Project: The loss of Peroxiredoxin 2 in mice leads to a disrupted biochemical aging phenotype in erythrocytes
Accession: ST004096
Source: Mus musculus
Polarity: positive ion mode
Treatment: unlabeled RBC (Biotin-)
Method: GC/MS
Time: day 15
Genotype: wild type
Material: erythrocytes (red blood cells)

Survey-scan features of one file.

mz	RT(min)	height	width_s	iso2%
131.1	14.71	5.0e6	2	-
333.4	14.71	2.3e6	1	6
374.4	14.71	2.0e6	1	6
359.4	14.71	1.8e6	1	5
125.1	14.71	1.5e6	2	-
373.4	14.71	1.4e6	1	-
76.1	14.71	1.3e6	2	-
206.4	14.71	1.1e6	2	-
165.2	14.71	1.1e6	2	-
332.4	14.71	9.9e5	1	-
261.3	14.71	9.2e5	2	9
150.2	14.71	8.3e5	2	-
113.2	14.71	7.8e5	2	-
221.3	14.71	7.0e5	2	-
126.2	14.71	6.7e5	2	-
166.2	14.71	6.5e5	1	-
139.2	14.71	6.4e5	2	-
153.2	14.71	6.3e5	2	-
152.2	14.71	5.9e5	1	-
260.3	14.71	5.6e5	2	-
220.3	14.71	5.0e5	2	-
112.2	14.71	4.3e5	2	-
204.1	14.71	4.2e5	2	-
138.2	14.71	3.8e5	2	-
449.5	14.71	3.5e5	1	-
302.4	14.71	3.3e5	2	-
372.5	14.71	3.2e5	2	-
234.3	14.71	3.0e5	2	-
154.2	14.71	3.0e5	2	-
343.3	14.71	2.9e5	2	-
151.2	14.71	1.3e6	2	-
124.1	14.71	9.4e5	2	-
164.2	14.71	7.2e5	2	-
205.3	14.71	6.3e5	3	-
327.0	14.71	5.5e5	2	-
167.2	14.71	5.2e5	2	-
218.3	14.71	5.1e5	2	-
99.1	14.71	5.1e5	2	-
358.6	14.71	4.4e5	2	-
98.2	14.71	3.5e5	2	-
178.2	14.71	3.5e5	2	-
219.3	14.72	1.1e6	2	-
110.2	14.72	6.8e5	2	-
191.2	14.72	6.8e5	2	-
82.1	14.72	6.6e5	2	-
136.2	14.72	6.1e5	2	-
192.2	14.72	3.8e5	2	-
129.0	14.72	2.1e7	1	-
329.4	14.72	1.3e7	1	4
73.0	14.72	1.2e7	2	-
75.0	14.72	8.0e6	1	-
368.4	14.72	7.3e6	1	6
95.1	14.72	6.6e6	1	25
121.1	14.72	5.5e6	1	-
57.1	14.72	5.4e6	2	6
119.1	14.72	5.4e6	1	-
145.1	14.72	4.8e6	1	-
353.4	14.72	4.7e6	1	6
81.1	14.72	4.6e6	2	-
55.1	14.72	4.4e6	2	-
328.4	14.72	4.3e6	1	-
107.1	14.72	4.1e6	1	-
69.1	14.72	4.1e6	2	-
105.1	14.72	3.9e6	1	-
71.1	14.72	3.9e6	1	-
133.1	14.72	3.6e6	2	-
93.1	14.72	3.4e6	1	-
159.1	14.72	3.3e6	1	-
147.2	14.72	3.2e6	2	-
120.1	14.72	3.1e6	1	-
109.1	14.72	3.0e6	1	-
247.3	14.72	2.8e6	1	6
143.1	14.72	2.7e6	1	-
135.1	14.72	2.5e6	2	-
213.2	14.72	2.5e6	1	-
161.2	14.72	2.5e6	1	-
74.2	14.72	2.4e6	1	-
255.3	14.72	2.1e6	1	12
128.1	14.72	2.1e6	1	-
83.1	14.72	2.0e6	2	-
160.2	14.72	2.0e6	1	-
458.5	14.72	2.0e6	1	10
163.2	14.72	1.9e6	2	-
117.1	14.72	1.8e6	1	-
146.2	14.72	1.8e6	2	-
123.1	14.72	1.8e6	2	-
149.2	14.72	1.8e6	2	-
327.4	14.72	1.6e6	1	-
132.1	14.72	1.6e6	2	-
275.3	14.72	1.5e6	2	-
144.2	14.72	1.5e6	1	-
203.3	14.72	1.4e6	1	-
134.2	14.72	1.4e6	2	-
217.2	14.72	1.4e6	2	-
111.1	14.72	1.3e6	2	-
157.1	14.72	1.3e6	2	-
173.2	14.72	1.3e6	1	-
175.2	14.72	1.2e6	1	-
148.2	14.72	1.2e6	2	-
106.1	14.72	1.1e6	2	-
77.0	14.72	1.1e6	1	-
199.2	14.72	1.1e6	1	-
80.2	14.72	1.1e6	1	-
108.1	14.72	1.1e6	2	-
122.2	14.72	1.1e6	2	-
443.4	14.72	1.1e6	1	13
233.3	14.72	1.1e6	2	-
94.1	14.72	1.1e6	2	-
189.3	14.72	1.1e6	1	-
127.2	14.72	1.0e6	2	-
155.1	14.72	1.0e6	1	-
215.2	14.72	1.0e6	1	-
367.3	14.72	9.8e5	1	-
201.2	14.72	9.5e5	1	-
158.1	14.72	9.2e5	2	-
177.2	14.72	9.2e5	1	-
142.2	14.72	9.0e5	1	-
214.2	14.72	8.6e5	1	-
185.2	14.72	8.6e5	1	-
116.2	14.72	8.6e5	1	-
193.2	14.72	8.5e5	2	-
301.3	14.72	8.5e5	1	-
56.1	14.72	8.3e5	2	-
174.2	14.72	8.3e5	1	-
162.2	14.72	8.2e5	2	-
137.2	14.72	8.1e5	2	-
326.3	14.72	7.7e5	2	-
72.1	14.72	7.6e5	2	-
115.1	14.72	7.3e5	1	-
274.4	14.72	7.3e5	1	-
273.3	14.72	6.9e5	1	-
227.3	14.72	6.9e5	1	-
197.2	14.72	6.8e5	1	-
171.2	14.72	6.8e5	1	-
259.3	14.72	6.6e5	1	-
70.2	14.72	6.6e5	2	-
187.2	14.72	6.5e5	1	-
229.2	14.72	6.3e5	1	-
85.1	14.72	6.2e5	2	-
245.3	14.72	6.2e5	1	-
202.3	14.72	6.0e5	1	-
169.1	14.72	6.0e5	1	-
246.5	14.72	5.8e5	2	-
200.3	14.72	5.5e5	1	-
179.2	14.72	5.2e5	2	-
103.1	14.72	5.2e5	2	-
216.3	14.72	5.0e5	1	-
172.2	14.72	4.9e5	1	-
78.1	14.72	4.8e5	2	-
228.2	14.72	4.8e5	1	-
141.2	14.72	4.5e5	1	-
190.3	14.72	4.5e5	2	-
181.2	14.72	4.5e5	2	-
101.1	14.72	4.4e5	1	-
186.3	14.72	4.3e5	1	-
340.3	14.72	4.1e5	2	-
156.2	14.72	4.1e5	1	-
241.2	14.72	4.0e5	1	-
212.2	14.72	4.0e5	1	-
300.4	14.72	3.9e5	1	-
352.3	14.72	3.9e5	1	-
54.2	14.72	3.8e5	1	-
176.2	14.72	3.6e5	2	-
198.3	14.72	3.6e5	1	-
204.9	14.72	3.6e5	2	-
66.4	14.72	3.5e5	2	-
211.2	14.72	3.5e5	1	-
61.1	14.72	3.5e5	1	-
311.3	14.72	3.4e5	1	-
188.3	14.72	3.4e5	2	-
182.3	14.72	3.4e5	2	-
195.1	14.72	3.4e5	1	-
53.2	14.72	3.4e5	1	-
231.3	14.72	3.4e5	1	-
183.2	14.72	3.3e5	2	-
194.2	14.72	2.9e5	2	-
314.3	14.72	2.9e5	1	-
339.3	14.72	2.8e5	1	-
79.1	14.73	3.1e6	1	-
91.1	14.73	3.1e6	1	-
67.1	14.73	2.4e6	1	-
118.1	14.73	1.5e6	2	-
92.2	14.73	1.0e6	2	-
68.2	14.73	7.0e5	2	-
104.1	14.73	5.8e5	2	-
325.3	14.73	4.5e5	2	-
196.3	14.73	3.6e5	1	-
254.2	14.73	3.5e5	1	-
72.6	14.84	5.3e5	2	-
72.4	14.98	3.3e5	1	-
206.3	15.02	3.0e5	4	-
206.0	15.20	3.0e5	2	-
280.7	15.41	3.4e5	2	-
206.4	15.49	5.0e5	4	-
206.4	15.56	5.4e5	2	-
206.3	15.67	3.6e5	4	-
72.5	15.78	4.7e5	4	-
206.3	15.83	4.5e5	3	-
311.4	15.87	3.0e5	3	-
72.5	16.07	3.9e5	3	-
146.7	16.21	3.1e5	2	-
146.7	16.25	3.4e5	1	-
206.4	16.31	4.0e5	2	-
191.1	16.33	2.9e5	23	-
312.4	16.38	3.0e5	2	17
311.3	16.38	8.0e5	2	-
206.4	16.39	4.4e5	2	-
206.2	16.66	3.2e5	2	-
280.7	16.69	3.5e5	2	-
206.5	16.70	6.3e5	2	-
206.1	16.84	4.1e5	1	-
72.5	16.86	3.3e5	2	-
206.3	17.02	3.6e5	2	-
72.6	17.07	3.4e5	2	-
206.3	17.20	4.0e5	9	-
96.0	17.33	3.3e5	3	-
206.3	17.56	3.0e5	6	-
191.1	17.61	2.9e5	15	-
72.4	17.72	3.2e5	1	-
341.1	17.88	3.9e5	2	-
